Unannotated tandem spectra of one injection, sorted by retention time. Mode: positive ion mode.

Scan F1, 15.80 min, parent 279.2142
> 149.1326: 0.10
> 135.1170: 0.11
> 109.1000: 0.23
> 107.0857: 0.13
> 95.0857: 0.84
> 93.0688: 0.15
> 81.0703: 1.00
> 79.0542: 0.10
> 69.0690: 0.12
> 67.0538: 0.88

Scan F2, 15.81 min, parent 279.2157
> 135.1195: 0.10
> 131.0829: 0.08
> 123.1142: 0.11
> 109.1035: 0.18
> 107.0842: 0.16
> 96.0876: 0.15
> 95.0855: 0.81
> 93.0728: 0.19
> 81.0695: 1.00
> 67.0540: 0.88

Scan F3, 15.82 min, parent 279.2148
> 135.1168: 0.07
> 123.1191: 0.11
> 109.1007: 0.25
> 96.0872: 0.07
> 95.0866: 0.65
> 93.0681: 0.11
> 82.0734: 0.08
> 81.0693: 1.00
> 79.0537: 0.10
> 67.0543: 0.67

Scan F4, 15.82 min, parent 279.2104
> 147.1177: 0.09
> 137.1315: 0.12
> 135.1161: 0.12
> 131.0846: 0.12
> 109.1047: 0.19
> 95.0856: 0.88
> 93.0722: 0.09
> 81.0695: 1.00
> 69.0677: 0.10
> 67.0550: 0.66

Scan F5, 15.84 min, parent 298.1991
> 253.1939: 0.46
> 230.1542: 0.45
> 161.1347: 0.66
> 133.1010: 1.00
> 121.1015: 0.74
> 111.0374: 0.48
> 107.0860: 0.80
> 105.0704: 0.88
> 95.0926: 0.64
> 81.0698: 0.43

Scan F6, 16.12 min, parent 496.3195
> 478.3303: 0.06
> 313.2704: 0.05
> 227.1190: 0.05
> 191.1153: 0.10
> 184.0719: 1.00
> 125.0011: 0.05
> 105.1305: 0.06
> 105.1057: 0.05
> 104.1071: 0.68

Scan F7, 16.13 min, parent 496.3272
> 478.3213: 0.12
> 273.1367: 0.05
> 258.1069: 0.08
> 191.1019: 0.10
> 184.1690: 0.05
> 184.0716: 1.00
> 179.0511: 0.05
> 147.0462: 0.07
> 105.1053: 0.07
> 104.1054: 0.62

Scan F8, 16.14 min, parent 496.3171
> 314.2758: 0.05
> 295.1646: 0.05
> 191.1079: 0.06
> 185.0910: 0.05
> 184.0715: 1.00
> 147.1146: 0.05
> 147.0452: 0.07
> 105.1100: 0.12
> 104.1068: 0.76
> 86.0944: 0.08

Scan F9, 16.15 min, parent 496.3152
> 478.3363: 0.09
> 258.1029: 0.08
> 207.1289: 0.05
> 191.1063: 0.11
> 185.0762: 0.13
> 184.0726: 1.00
> 105.1083: 0.06
> 104.1066: 0.79
> 86.0967: 0.11

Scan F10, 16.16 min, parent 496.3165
> 478.3231: 0.08
> 313.2910: 0.05
> 191.1191: 0.06
> 185.0849: 0.05
> 184.0730: 1.00
> 159.1213: 0.04
> 125.0117: 0.05
> 105.1163: 0.05
> 104.1064: 0.75
> 86.0937: 0.04

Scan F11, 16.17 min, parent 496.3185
> 478.3642: 0.04
> 478.3181: 0.05
> 313.3023: 0.04
> 258.1108: 0.05
> 191.1018: 0.06
> 185.0750: 0.04
> 184.0726: 1.00
> 105.1251: 0.04
> 105.1031: 0.04
> 104.1075: 0.61

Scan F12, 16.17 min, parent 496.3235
> 479.3285: 0.04
> 478.3235: 0.04
> 313.2699: 0.04
> 191.1036: 0.07
> 185.0712: 0.06
> 184.0733: 1.00
> 147.0448: 0.05
> 105.1087: 0.08
> 104.1074: 0.55

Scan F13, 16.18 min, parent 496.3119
> 479.3333: 0.04
> 478.3281: 0.12
> 225.0897: 0.05
> 191.1071: 0.12
> 185.0719: 0.05
> 184.0711: 1.00
> 166.0476: 0.05
> 104.1066: 0.86
> 86.0952: 0.13

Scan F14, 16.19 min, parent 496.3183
> 478.3292: 0.08
> 291.1740: 0.05
> 258.1514: 0.04
> 223.1169: 0.05
> 191.0990: 0.06
> 185.0756: 0.09
> 184.0733: 1.00
> 105.1111: 0.07
> 104.1063: 0.78
> 86.0981: 0.09

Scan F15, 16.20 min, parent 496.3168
> 478.3192: 0.06
> 258.1057: 0.04
> 201.1241: 0.04
> 191.1037: 0.09
> 185.0709: 0.06
> 184.0725: 1.00
> 147.0462: 0.06
> 105.1133: 0.06
> 104.1055: 0.81
> 86.0968: 0.07

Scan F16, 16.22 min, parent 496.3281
> 478.3165: 0.06
> 477.2900: 0.04
> 313.2745: 0.05
> 191.1076: 0.11
> 185.0753: 0.10
> 184.0739: 0.96
> 105.1165: 0.07
> 104.1068: 1.00
> 93.0805: 0.04
> 86.0969: 0.12

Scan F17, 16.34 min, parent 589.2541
> 571.2765: 0.10
> 382.1785: 0.11
> 381.1648: 0.41
> 273.0736: 0.12
> 261.1145: 0.14
> 209.1158: 0.19
> 192.1088: 0.12
> 191.1057: 1.00
> 147.0471: 0.23
> 91.0513: 0.12

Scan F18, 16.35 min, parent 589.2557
> 571.2718: 0.17
> 469.2216: 0.16
> 382.1625: 0.14
> 381.1709: 0.43
> 273.0764: 0.20
> 261.1110: 0.16
> 209.1172: 0.24
> 192.1086: 0.23
> 191.1073: 1.00
> 147.0426: 0.43

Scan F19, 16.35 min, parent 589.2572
> 571.2612: 0.15
> 382.1671: 0.12
> 381.1666: 0.48
> 273.0797: 0.11
> 261.1106: 0.11
> 209.1148: 0.18
> 192.1116: 0.18
> 191.1050: 1.00
> 147.0437: 0.26
> 145.1047: 0.10

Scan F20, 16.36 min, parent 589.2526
> 571.2544: 0.15
> 469.2203: 0.11
> 405.1832: 0.13
> 381.1685: 0.41
> 273.0781: 0.19
> 261.1115: 0.14
> 209.1150: 0.21
> 192.1113: 0.09
> 191.1057: 1.00
> 147.0433: 0.37

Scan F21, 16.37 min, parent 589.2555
> 571.2686: 0.09
> 381.1671: 0.41
> 285.1048: 0.11
> 273.0759: 0.19
> 261.1097: 0.12
> 209.1159: 0.17
> 192.1034: 0.11
> 191.1060: 1.00
> 147.0452: 0.44
> 145.0997: 0.13

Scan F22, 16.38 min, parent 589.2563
> 571.2598: 0.13
> 382.1682: 0.12
> 381.1666: 0.49
> 273.0723: 0.15
> 261.1147: 0.12
> 209.1154: 0.15
> 192.1116: 0.19
> 191.1060: 1.00
> 147.0430: 0.43
> 145.0986: 0.12

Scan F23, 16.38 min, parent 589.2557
> 571.2588: 0.11
> 469.2169: 0.08
> 382.1731: 0.10
> 381.1662: 0.37
> 273.0744: 0.13
> 261.1139: 0.08
> 209.1167: 0.13
> 192.1116: 0.11
> 191.1057: 1.00
> 147.0448: 0.22

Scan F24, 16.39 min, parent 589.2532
> 571.2636: 0.11
> 469.2188: 0.10
> 382.1707: 0.16
> 381.1646: 0.53
> 273.0741: 0.19
> 209.1168: 0.18
> 192.1073: 0.15
> 191.1065: 1.00
> 147.0454: 0.34
> 145.0981: 0.10

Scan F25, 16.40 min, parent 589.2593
> 571.2704: 0.09
> 469.2204: 0.11
> 382.1709: 0.11
> 381.1700: 0.44
> 273.0718: 0.22
> 261.1071: 0.17
> 209.1169: 0.13
> 192.1096: 0.12
> 191.1068: 1.00
> 147.0439: 0.36

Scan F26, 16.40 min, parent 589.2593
> 571.2672: 0.16
> 469.2206: 0.11
> 382.1712: 0.16
> 381.1667: 0.54
> 273.0756: 0.22
> 261.1106: 0.11
> 209.1209: 0.18
> 191.1062: 1.00
> 163.1084: 0.13
> 147.0433: 0.38

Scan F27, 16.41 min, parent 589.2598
> 571.2632: 0.17
> 405.1724: 0.12
> 382.1705: 0.17
> 381.1650: 0.43
> 285.0699: 0.10
> 273.0735: 0.19
> 209.1147: 0.17
> 191.1071: 1.00
> 147.0425: 0.32
> 145.1017: 0.17

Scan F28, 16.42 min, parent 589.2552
> 571.2526: 0.09
> 382.1785: 0.08
> 381.1755: 0.34
> 273.0716: 0.19
> 261.1111: 0.11
> 209.1193: 0.08
> 192.1124: 0.15
> 191.1058: 1.00
> 147.0438: 0.34
> 145.1011: 0.08

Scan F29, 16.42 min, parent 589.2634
> 571.2681: 0.14
> 469.2198: 0.15
> 382.1801: 0.19
> 381.1630: 0.48
> 273.0760: 0.13
> 261.1081: 0.08
> 209.1159: 0.13
> 192.1088: 0.17
> 191.1068: 1.00
> 147.0442: 0.30

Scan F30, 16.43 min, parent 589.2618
> 571.2580: 0.11
> 469.2419: 0.16
> 405.1729: 0.13
> 381.1651: 0.55
> 273.0795: 0.18
> 261.1101: 0.10
> 209.1172: 0.25
> 192.1122: 0.22
> 191.1061: 1.00
> 147.0443: 0.56

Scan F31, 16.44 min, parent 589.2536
> 469.2244: 0.12
> 382.1688: 0.14
> 381.1680: 0.43
> 273.0735: 0.22
> 261.1088: 0.13
> 209.1170: 0.18
> 192.1061: 0.13
> 191.1066: 1.00
> 147.0450: 0.19
> 91.0518: 0.13

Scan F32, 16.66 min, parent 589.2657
> 469.2164: 0.19
> 382.1837: 0.12
> 381.1635: 0.32
> 273.0899: 0.21
> 261.1015: 0.11
> 209.1175: 0.32
> 192.1113: 0.17
> 191.1055: 1.00
> 147.0438: 0.36
> 145.1025: 0.13

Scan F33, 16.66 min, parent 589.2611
> 469.2122: 0.18
> 405.1582: 0.23
> 381.1622: 0.56
> 273.0767: 0.63
> 261.1106: 0.23
> 210.1171: 0.14
> 209.1181: 0.30
> 191.1064: 1.00
> 173.0954: 0.14
> 147.0468: 0.24

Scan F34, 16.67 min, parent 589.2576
> 571.2820: 0.13
> 469.2155: 0.17
> 382.1850: 0.14
> 381.1616: 0.38
> 273.0750: 0.17
> 261.1062: 0.15
> 209.1183: 0.45
> 191.1046: 1.00
> 147.1136: 0.14
> 147.0436: 0.17

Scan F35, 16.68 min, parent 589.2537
> 571.2686: 0.22
> 525.2686: 0.20
> 469.2345: 0.21
> 382.1733: 0.17
> 381.1687: 0.67
> 273.0758: 0.34
> 209.1242: 0.25
> 191.1099: 1.00
> 147.0437: 0.44
> 91.0538: 0.16

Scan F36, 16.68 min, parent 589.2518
> 571.2421: 0.11
> 469.2202: 0.20
> 382.1664: 0.11
> 381.1658: 0.39
> 285.0771: 0.10
> 273.0764: 0.25
> 209.1179: 0.13
> 192.1106: 0.14
> 191.1049: 1.00
> 147.0425: 0.29

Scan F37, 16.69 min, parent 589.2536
> 571.2744: 0.12
> 469.2180: 0.19
> 382.1656: 0.13
> 381.1721: 0.49
> 273.0783: 0.24
> 261.1118: 0.17
> 209.1149: 0.38
> 191.1056: 1.00
> 147.0417: 0.27
> 145.0943: 0.17

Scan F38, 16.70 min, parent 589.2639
> 470.2277: 0.09
> 469.2187: 0.18
> 405.1644: 0.08
> 381.1656: 0.34
> 273.0831: 0.28
> 261.1111: 0.19
> 209.1158: 0.13
> 192.1105: 0.13
> 191.1068: 1.00
> 147.0478: 0.16

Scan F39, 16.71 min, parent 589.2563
> 469.2160: 0.14
> 382.1705: 0.18
> 381.1703: 0.42
> 273.0791: 0.21
> 261.1122: 0.11
> 209.1182: 0.20
> 192.1087: 0.14
> 191.1072: 1.00
> 147.0448: 0.33
> 91.0528: 0.12

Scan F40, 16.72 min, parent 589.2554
> 469.2173: 0.24
> 382.1651: 0.16
> 381.1677: 0.34
> 273.0778: 0.25
> 261.1096: 0.13
> 209.1136: 0.18
> 192.1088: 0.13
> 191.1076: 1.00
> 147.0437: 0.36
> 145.1042: 0.12

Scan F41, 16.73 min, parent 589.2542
> 571.2656: 0.09
> 469.2181: 0.11
> 382.1678: 0.13
> 381.1660: 0.43
> 273.0756: 0.17
> 261.1127: 0.11
> 209.1158: 0.20
> 192.1089: 0.11
> 191.1058: 1.00
> 147.0426: 0.32

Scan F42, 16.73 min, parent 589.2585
> 571.2616: 0.12
> 469.2173: 0.15
> 382.1738: 0.08
> 381.1692: 0.35
> 273.0738: 0.16
> 261.1082: 0.09
> 209.1161: 0.12
> 192.1079: 0.12
> 191.1060: 1.00
> 147.0460: 0.28

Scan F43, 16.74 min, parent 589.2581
> 571.2729: 0.08
> 469.2213: 0.14
> 382.1696: 0.15
> 381.1712: 0.35
> 273.0776: 0.17
> 261.1063: 0.09
> 209.1185: 0.13
> 192.1101: 0.12
> 191.1066: 1.00
> 147.0437: 0.30

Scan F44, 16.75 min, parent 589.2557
> 571.2651: 0.07
> 469.2210: 0.13
> 382.1743: 0.08
> 381.1674: 0.39
> 273.0722: 0.12
> 261.1138: 0.10
> 209.1154: 0.13
> 192.1120: 0.08
> 191.1052: 1.00
> 147.0438: 0.27

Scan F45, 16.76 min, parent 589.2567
> 571.2715: 0.09
> 469.2235: 0.10
> 382.1708: 0.14
> 381.1710: 0.37
> 273.0769: 0.16
> 261.1089: 0.11
> 209.1191: 0.24
> 192.1111: 0.09
> 191.1075: 1.00
> 147.0432: 0.36

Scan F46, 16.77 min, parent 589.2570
> 571.2659: 0.12
> 469.2300: 0.14
> 382.1700: 0.10
> 381.1693: 0.43
> 273.0771: 0.19
> 261.1120: 0.14
> 209.1166: 0.20
> 192.1158: 0.10
> 191.1061: 1.00
> 147.0423: 0.39

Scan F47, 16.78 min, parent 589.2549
> 571.2761: 0.12
> 469.2213: 0.16
> 381.1659: 0.39
> 273.0759: 0.14
> 261.1141: 0.14
> 209.1142: 0.19
> 192.1064: 0.17
> 191.1064: 1.00
> 147.0458: 0.26
> 91.0514: 0.12

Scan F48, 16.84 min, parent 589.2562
> 469.2212: 0.12
> 382.1733: 0.10
> 381.1691: 0.45
> 273.0743: 0.19
> 261.1144: 0.16
> 209.1184: 0.23
> 192.1105: 0.15
> 191.1068: 1.00
> 147.0438: 0.23
> 91.0541: 0.08

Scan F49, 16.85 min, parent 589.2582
> 469.2206: 0.12
> 382.1710: 0.11
> 381.1693: 0.42
> 273.0739: 0.16
> 261.1150: 0.09
> 209.1175: 0.20
> 192.1112: 0.12
> 191.1068: 1.00
> 147.0442: 0.20
> 145.1022: 0.07

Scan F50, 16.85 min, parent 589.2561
> 469.2235: 0.16
> 382.1697: 0.13
> 381.1705: 0.38
> 273.0754: 0.15
> 261.1143: 0.11
> 209.1165: 0.18
> 192.1104: 0.14
> 191.1072: 1.00
> 147.0434: 0.20
> 145.1010: 0.08

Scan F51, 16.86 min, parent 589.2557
> 469.2202: 0.11
> 382.1702: 0.11
> 381.1684: 0.38
> 273.0741: 0.16
> 261.1070: 0.10
> 209.1144: 0.17
> 192.1125: 0.11
> 191.1059: 1.00
> 147.0433: 0.21
> 91.0539: 0.05

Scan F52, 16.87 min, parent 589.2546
> 469.2232: 0.11
> 382.1718: 0.08
> 381.1672: 0.40
> 285.0760: 0.07
> 273.0753: 0.14
> 261.1095: 0.08
> 209.1152: 0.16
> 192.1109: 0.11
> 191.1060: 1.00
> 147.0444: 0.17

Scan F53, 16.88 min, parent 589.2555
> 469.2191: 0.13
> 382.1737: 0.12
> 381.1674: 0.43
> 273.0746: 0.15
> 261.1126: 0.07
> 209.1172: 0.15
> 192.1095: 0.13
> 191.1055: 1.00
> 147.0441: 0.15
> 91.0532: 0.07

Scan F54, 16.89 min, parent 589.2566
> 469.2220: 0.12
> 382.1710: 0.10
> 381.1707: 0.39
> 273.0765: 0.19
> 261.1134: 0.09
> 209.1168: 0.18
> 192.1091: 0.08
> 191.1060: 1.00
> 147.0456: 0.15
> 145.1005: 0.09

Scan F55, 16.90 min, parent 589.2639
> 469.2225: 0.15
> 381.1687: 0.46
> 273.0763: 0.13
> 261.1138: 0.14
> 209.1180: 0.20
> 192.1114: 0.11
> 191.1059: 1.00
> 147.0452: 0.23
> 145.1016: 0.09
> 91.0539: 0.09

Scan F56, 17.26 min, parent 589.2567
> 572.2313: 0.28
> 571.2667: 0.24
> 470.2297: 0.38
> 469.2196: 1.00
> 451.2034: 0.31
> 285.0775: 0.17
> 273.0721: 0.33
> 209.1183: 0.25
> 191.1067: 0.95
> 147.0438: 0.97

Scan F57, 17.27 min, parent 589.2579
> 571.2713: 0.19
> 470.2280: 0.29
> 469.2228: 0.67
> 451.2083: 0.17
> 443.2402: 0.15
> 433.1912: 0.16
> 381.1632: 0.20
> 273.0764: 0.26
> 191.1090: 0.64
> 147.0435: 1.00

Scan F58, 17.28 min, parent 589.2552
> 571.2748: 0.20
> 470.2212: 0.24
> 469.2187: 1.00
> 451.2058: 0.15
> 443.2449: 0.15
> 381.1729: 0.16
> 273.0757: 0.21
> 209.1191: 0.17
> 191.1087: 0.43
> 147.0439: 0.60

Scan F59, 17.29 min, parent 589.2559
> 571.2525: 0.19
> 470.2246: 0.39
> 469.2193: 1.00
> 451.2060: 0.09
> 405.2021: 0.09
> 381.1671: 0.14
> 273.0783: 0.13
> 209.1189: 0.14
> 191.1069: 0.63
> 147.0436: 0.69

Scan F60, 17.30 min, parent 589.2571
> 571.2695: 0.12
> 470.2283: 0.26
> 469.2207: 1.00
> 451.2052: 0.08
> 443.2399: 0.14
> 273.0763: 0.20
> 209.1165: 0.09
> 191.1078: 0.41
> 147.0438: 0.76
> 91.0556: 0.09

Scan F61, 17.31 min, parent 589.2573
> 571.2681: 0.16
> 470.2220: 0.31
> 469.2202: 1.00
> 443.2421: 0.15
> 425.2340: 0.13
> 381.1632: 0.15
> 273.0761: 0.16
> 209.1138: 0.14
> 191.1058: 0.57
> 147.0435: 0.73

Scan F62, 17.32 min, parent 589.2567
> 571.2614: 0.15
> 470.2325: 0.21
> 469.2218: 1.00
> 451.2066: 0.13
> 443.2451: 0.14
> 381.1667: 0.10
> 273.0757: 0.17
> 209.1140: 0.17
> 191.1062: 0.44
> 147.0443: 0.58

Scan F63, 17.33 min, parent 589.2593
> 571.2717: 0.13
> 470.2187: 0.34
> 469.2196: 1.00
> 451.2009: 0.11
> 443.2401: 0.13
> 381.1708: 0.12
> 273.0765: 0.21
> 209.1176: 0.13
> 191.1067: 0.65
> 147.0434: 0.64

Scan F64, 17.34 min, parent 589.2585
> 571.2599: 0.16
> 470.2246: 0.27
> 469.2215: 1.00
> 451.2166: 0.13
> 381.1641: 0.24
> 273.0752: 0.34
> 209.1158: 0.26
> 192.1108: 0.14
> 191.1045: 0.89
> 147.0456: 0.63

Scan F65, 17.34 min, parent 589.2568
> 571.2662: 0.12
> 470.2263: 0.32
> 469.2196: 1.00
> 443.2402: 0.18
> 381.1690: 0.19
> 273.0751: 0.42
> 209.1172: 0.23
> 192.1100: 0.20
> 191.1052: 0.95
> 147.0449: 0.73

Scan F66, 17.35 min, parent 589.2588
> 571.2623: 0.19
> 470.2243: 0.27
> 469.2216: 0.82
> 451.2138: 0.15
> 443.2352: 0.16
> 381.1662: 0.19
> 273.0738: 0.31
> 209.1160: 0.17
> 191.1054: 1.00
> 147.0435: 0.53

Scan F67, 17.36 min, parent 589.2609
> 571.2620: 0.15
> 470.2292: 0.31
> 469.2221: 0.77
> 443.2368: 0.11
> 405.1955: 0.12
> 381.1757: 0.16
> 273.0745: 0.38
> 209.1179: 0.31
> 191.1074: 1.00
> 147.0448: 0.59

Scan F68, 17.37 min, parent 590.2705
> 470.2209: 0.23
> 469.2235: 0.79
> 451.2043: 0.10
> 443.2359: 0.12
> 381.1671: 0.27
> 273.0748: 0.32
> 209.1193: 0.28
> 192.1089: 0.17
> 191.1077: 1.00
> 147.0448: 0.66

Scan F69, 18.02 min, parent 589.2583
> 572.2807: 0.10
> 571.2581: 0.25
> 553.2987: 0.08
> 525.2766: 0.10
> 470.2180: 0.22
> 469.2198: 1.00
> 433.2032: 0.08
> 405.2219: 0.08
> 351.1168: 0.09
> 147.0429: 0.49

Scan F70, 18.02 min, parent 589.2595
> 572.2859: 0.09
> 571.2694: 0.14
> 526.2633: 0.11
> 525.2640: 0.09
> 470.2231: 0.20
> 469.2202: 1.00
> 451.2008: 0.09
> 191.1066: 0.10
> 147.1143: 0.08
> 147.0463: 0.27

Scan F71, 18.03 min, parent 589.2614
> 572.2842: 0.13
> 571.2643: 0.18
> 553.2440: 0.09
> 525.2514: 0.24
> 470.2277: 0.42
> 469.2189: 1.00
> 451.2223: 0.11
> 259.0989: 0.10
> 191.1062: 0.10
> 147.0437: 0.36

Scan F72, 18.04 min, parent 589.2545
> 571.3294: 0.12
> 571.2661: 0.20
> 553.2453: 0.13
> 525.2625: 0.14
> 470.2239: 0.44
> 469.2230: 1.00
> 451.2484: 0.13
> 405.1868: 0.13
> 209.1123: 0.09
> 147.0454: 0.47

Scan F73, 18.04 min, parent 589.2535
> 572.2773: 0.11
> 571.2836: 0.15
> 553.2492: 0.12
> 525.2599: 0.17
> 470.2234: 0.24
> 469.2204: 1.00
> 451.1992: 0.09
> 405.2238: 0.11
> 285.1073: 0.10
> 147.0457: 0.23

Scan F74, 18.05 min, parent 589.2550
> 571.2588: 0.16
> 553.2596: 0.08
> 525.2646: 0.10
> 471.2409: 0.09
> 470.2173: 0.30
> 469.2205: 1.00
> 452.2179: 0.07
> 451.2007: 0.13
> 405.2096: 0.08
> 147.0431: 0.24

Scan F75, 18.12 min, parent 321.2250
> 162.1343: 0.22
> 161.1321: 1.00
> 135.1180: 0.27
> 133.1023: 0.29
> 121.1010: 0.40
> 109.0995: 0.21
> 105.0691: 0.91
> 93.0678: 0.21
> 85.0651: 0.46
> 81.0694: 0.35

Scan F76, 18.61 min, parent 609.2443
> 607.4807: 1.00
> 263.1089: 0.88
> 191.1119: 0.75

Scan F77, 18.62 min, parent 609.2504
> 591.2357: 0.81
> 442.1996: 1.00
> 189.1116: 0.82

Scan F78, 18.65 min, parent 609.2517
> 591.2395: 0.82
> 203.1672: 1.00

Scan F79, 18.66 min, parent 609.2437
> 591.2616: 1.00
> 356.2506: 0.77
> 283.2077: 0.77
> 199.1956: 0.83
> 191.1008: 0.65

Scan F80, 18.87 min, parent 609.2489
> 607.2437: 1.00
> 553.4299: 0.69
> 391.2644: 0.89
> 383.3029: 0.67
> 227.0750: 0.66

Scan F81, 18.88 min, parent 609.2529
> 335.2715: 0.74
> 312.7667: 1.00
> 161.1300: 0.85

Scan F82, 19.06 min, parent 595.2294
> 567.3197: 1.00
> 301.2210: 1.00
> 173.0963: 0.90
> 121.0974: 0.93

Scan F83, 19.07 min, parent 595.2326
> 397.7391: 1.00

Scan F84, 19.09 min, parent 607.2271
> 547.2454: 1.00

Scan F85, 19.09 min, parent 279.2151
> 123.1162: 0.18
> 110.1030: 0.12
> 109.1014: 0.59
> 107.0804: 0.08
> 96.0893: 0.07
> 95.0856: 0.58
> 81.0696: 1.00
> 79.0558: 0.07
> 69.0805: 0.13
> 67.0540: 0.62

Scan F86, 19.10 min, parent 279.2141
> 123.1156: 0.15
> 109.1015: 0.58
> 107.0856: 0.12
> 95.0859: 1.00
> 83.0850: 0.14
> 81.0689: 0.95
> 79.0517: 0.13
> 69.0687: 0.14
> 68.0565: 0.10
> 67.0539: 0.77

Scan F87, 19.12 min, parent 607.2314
> 579.3714: 0.50
> 579.2437: 0.65
> 548.2438: 0.60
> 547.2224: 1.00
> 519.2409: 0.44
> 511.5302: 0.40
> 275.2036: 0.39

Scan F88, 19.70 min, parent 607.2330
> 549.2935: 0.31
> 548.2538: 0.37
> 547.2326: 1.00
> 269.2236: 0.30

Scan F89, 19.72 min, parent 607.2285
> 548.5057: 0.21
> 548.2313: 0.21
> 547.2283: 1.00
> 179.1353: 0.26

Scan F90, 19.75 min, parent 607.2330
> 553.9001: 0.35
> 548.2391: 0.61
> 547.2312: 1.00

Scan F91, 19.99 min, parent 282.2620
> 128.1054: 0.25
> 100.0779: 0.23
> 97.1029: 0.41
> 97.0645: 0.24
> 95.0834: 0.32
> 86.0593: 0.24
> 83.0841: 1.00
> 81.0708: 0.27
> 71.0831: 0.22
> 69.0697: 0.60

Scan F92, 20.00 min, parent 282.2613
> 107.0872: 0.31
> 100.0738: 0.40
> 97.1005: 0.50
> 97.0647: 0.27
> 95.0838: 0.29
> 93.0691: 0.30
> 86.0581: 0.26
> 83.0847: 1.00
> 71.0860: 0.32
> 69.0703: 0.66

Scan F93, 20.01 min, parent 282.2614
> 121.1011: 0.22
> 114.0912: 0.27
> 100.0757: 0.32
> 97.1019: 0.58
> 97.0663: 0.20
> 95.0852: 0.33
> 83.0852: 1.00
> 81.0682: 0.26
> 71.0859: 0.24
> 69.0705: 0.84

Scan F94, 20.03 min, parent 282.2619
> 114.0901: 0.31
> 100.0739: 0.32
> 97.1013: 0.60
> 97.0644: 0.30
> 95.0858: 0.30
> 85.1003: 0.23
> 83.0858: 0.97
> 81.0685: 0.40
> 71.0853: 0.26
> 69.0694: 1.00

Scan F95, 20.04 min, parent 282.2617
> 114.0913: 0.38
> 107.0842: 0.29
> 100.0759: 0.52
> 97.1004: 0.76
> 95.0870: 0.37
> 86.0602: 0.28
> 83.0850: 1.00
> 81.0705: 0.31
> 71.0845: 0.29
> 69.0700: 0.97

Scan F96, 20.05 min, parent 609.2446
> 592.2802: 0.75
> 591.2465: 0.75
> 577.2726: 1.00
> 278.2321: 0.78

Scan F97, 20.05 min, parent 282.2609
> 121.1023: 0.27
> 114.0906: 0.25
> 111.1164: 0.32
> 100.0753: 0.28
> 97.1018: 0.60
> 97.0644: 0.26
> 83.0853: 0.80
> 81.0700: 0.36
> 71.0833: 0.27
> 69.0693: 1.00

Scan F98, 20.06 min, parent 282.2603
> 114.0895: 0.34
> 111.0820: 0.31
> 107.0851: 0.37
> 100.0761: 0.25
> 97.1006: 0.96
> 95.0868: 0.31
> 83.0846: 0.91
> 81.0693: 0.25
> 71.0845: 0.26
> 69.0690: 1.00

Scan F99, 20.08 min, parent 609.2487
> 607.2661: 0.20
> 593.2736: 0.20
> 592.3439: 0.22
> 592.2490: 0.48
> 592.0071: 0.21
> 591.2591: 1.00
> 560.2297: 0.20
> 559.2145: 0.25
> 549.2539: 0.23
> 531.2640: 0.26

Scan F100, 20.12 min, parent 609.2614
> 592.2505: 0.26
> 591.3345: 0.61
> 591.2578: 1.00
> 550.2610: 0.28
> 333.2409: 0.28
> 156.1528: 0.20

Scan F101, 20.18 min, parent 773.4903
> 613.5140: 0.09
> 612.4744: 0.52
> 611.4664: 1.00
> 341.2147: 0.08
> 335.2559: 0.25
> 334.2434: 0.08
> 333.2393: 0.23
> 260.2223: 0.10
> 259.2014: 0.20
> 184.0774: 0.08

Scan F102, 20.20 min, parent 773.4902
> 755.5016: 0.17
> 719.4965: 0.11
> 613.4674: 0.15
> 612.4781: 0.45
> 611.4630: 1.00
> 335.2613: 0.35
> 333.2448: 0.17
> 259.2020: 0.24
> 184.0700: 0.12
> 147.1105: 0.11

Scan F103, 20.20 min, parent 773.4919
> 755.5272: 0.11
> 613.4634: 0.11
> 612.4793: 0.39
> 611.4675: 1.00
> 335.2573: 0.21
> 333.2412: 0.13
> 261.2231: 0.09
> 259.2044: 0.22
> 241.1920: 0.12
> 121.1116: 0.10

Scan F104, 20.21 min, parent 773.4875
> 754.5327: 0.09
> 613.4713: 0.11
> 612.4712: 0.36
> 611.4608: 1.00
> 336.2806: 0.07
> 335.2546: 0.37
> 333.2410: 0.16
> 259.2414: 0.08
> 259.2031: 0.18
> 184.0714: 0.09

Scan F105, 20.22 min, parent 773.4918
> 755.5195: 0.14
> 754.4984: 0.09
> 623.5099: 0.09
> 612.4655: 0.48
> 611.4608: 1.00
> 335.2601: 0.14
> 333.2409: 0.23
> 261.2221: 0.14
> 259.2055: 0.21
> 184.0710: 0.14

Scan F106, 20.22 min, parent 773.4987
> 755.5002: 0.10
> 612.4747: 0.44
> 611.4587: 1.00
> 593.4536: 0.08
> 335.2575: 0.29
> 333.2349: 0.16
> 259.2041: 0.24
> 241.1934: 0.08
> 184.0684: 0.12
> 149.1410: 0.09

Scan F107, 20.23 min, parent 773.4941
> 755.5603: 0.07
> 755.4987: 0.09
> 623.4496: 0.07
> 613.4752: 0.09
> 612.4592: 0.39
> 611.4615: 1.00
> 335.2602: 0.38
> 334.2206: 0.07
> 333.2465: 0.19
> 259.2052: 0.31

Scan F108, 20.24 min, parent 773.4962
> 756.5093: 0.08
> 755.5180: 0.09
> 612.4721: 0.50
> 611.4634: 1.00
> 495.2775: 0.08
> 335.2605: 0.34
> 333.2446: 0.17
> 259.2032: 0.40
> 241.1934: 0.08
> 121.1098: 0.09

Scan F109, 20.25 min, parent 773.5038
> 773.5133: 0.25
> 613.4832: 0.10
> 612.4705: 0.50
> 611.4658: 1.00
> 336.2478: 0.10
> 335.2559: 0.26
> 333.2426: 0.13
> 261.2183: 0.18
> 259.2059: 0.38
> 241.1918: 0.12

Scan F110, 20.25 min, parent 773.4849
> 755.5573: 0.12
> 738.5074: 0.10
> 623.4745: 0.11
> 612.4708: 0.51
> 611.4661: 1.00
> 335.2528: 0.34
> 333.2369: 0.29
> 259.2051: 0.30
> 184.0683: 0.11
> 135.1189: 0.12

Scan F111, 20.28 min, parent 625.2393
> 608.2766: 0.50
> 581.2640: 1.00
> 566.2388: 0.45
> 565.2960: 0.55
> 565.2259: 0.66
> 539.2852: 0.55
> 538.2557: 0.87
> 537.3392: 0.46
> 349.1599: 0.44
> 321.2483: 0.51

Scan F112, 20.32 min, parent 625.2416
> 608.2649: 0.55
> 581.2704: 0.34
> 578.8290: 0.38
> 566.2328: 1.00
> 565.2562: 0.96
> 538.2419: 0.92
> 521.3287: 0.49
> 521.2668: 0.34
> 372.2492: 0.34
> 209.1284: 0.40

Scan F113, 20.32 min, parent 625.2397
> 609.2632: 0.64
> 608.2418: 0.78
> 607.2404: 0.56
> 581.2778: 0.57
> 566.2471: 0.88
> 565.2436: 0.97
> 539.2531: 0.85
> 538.2986: 1.00
> 538.2562: 0.69
> 335.2584: 0.49

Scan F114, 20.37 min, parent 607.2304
> 547.2865: 0.65
> 547.2292: 1.00
> 237.0903: 0.68

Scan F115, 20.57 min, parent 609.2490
> 607.3216: 0.44
> 592.2398: 0.75
> 591.2397: 1.00
> 209.1115: 0.44
> 187.1568: 0.58

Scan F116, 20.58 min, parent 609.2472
> 592.2863: 0.67
> 591.3519: 0.51
> 591.2473: 1.00
> 191.1064: 0.24

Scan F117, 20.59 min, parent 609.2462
> 593.2507: 0.14
> 592.2573: 0.67
> 591.2611: 1.00
> 559.2175: 0.15
> 550.3033: 0.21
> 549.2202: 0.14
> 533.2629: 0.12
> 532.3419: 0.12
> 191.1064: 0.16

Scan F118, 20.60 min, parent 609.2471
> 594.2814: 0.07
> 592.2557: 0.54
> 591.2667: 1.00
> 579.2783: 0.07
> 577.2460: 0.07
> 559.2324: 0.13
> 550.2206: 0.07
> 531.2285: 0.10
> 197.1262: 0.07
> 191.1098: 0.07

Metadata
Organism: Eremophila arenaria
Instrument: micrOTOF-Q II
Setting: eremean
Phylogenetic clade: h
Material: leaf extract
Title: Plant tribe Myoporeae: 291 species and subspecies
